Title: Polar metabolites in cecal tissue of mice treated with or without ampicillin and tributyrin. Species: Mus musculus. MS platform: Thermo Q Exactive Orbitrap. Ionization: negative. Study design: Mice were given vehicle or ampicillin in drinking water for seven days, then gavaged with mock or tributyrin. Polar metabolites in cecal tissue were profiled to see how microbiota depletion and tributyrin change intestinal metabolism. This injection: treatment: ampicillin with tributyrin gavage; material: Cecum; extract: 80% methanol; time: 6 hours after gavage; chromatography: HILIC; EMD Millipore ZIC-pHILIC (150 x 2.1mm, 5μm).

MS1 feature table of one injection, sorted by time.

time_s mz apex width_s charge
74 84.020 6.3e4 8 -
74 103.999 5.7e4 55 -
79 61.008 1.7e5 6 -
79 72.983 1.7e5 10 -
85 157.123 7.1e4 16 -
93 134.036 2.7e5 14 -
93 131.036 1.7e5 12 -
93 72.984 1.6e5 14 -
93 61.008 1.6e5 8 -
93 93.010 8.9e4 12 -
93 144.057 8.5e4 12 -
93 116.025 7.9e4 12 -
95 132.057 4.7e5 14 1
95 122.036 1.3e5 12 -
95 175.063 7.4e4 12 -
95 198.079 6.1e4 14 -
95 162.067 6.0e4 14 -
97 170.021 1.9e5 67 -
103 60.978 1.1e5 8 -
111 479.356 3.7e5 9 -
111 493.371 2.9e5 11 -
113 93.009 8.6e4 15 -
113 779.561 5.0e5 15 1
113 647.465 3.0e5 15 -
113 774.511 2.4e5 7 -
113 507.369 2.3e5 13 -
113 657.486 2.1e5 13 -
113 738.518 2.0e5 16 1
113 645.450 1.8e5 13 -
113 659.466 1.6e5 11 -
113 451.326 1.6e5 5 -
113 535.401 1.6e5 5 -
113 498.930 1.5e5 15 -
113 804.557 1.0e5 5 -
113 712.506 8.6e4 15 -
115 65.014 5.9e5 11 -
115 145.052 5.0e5 17 1
115 92.026 4.6e5 20 -
115 91.030 4.0e5 24 -
115 112.052 3.9e5 54 -
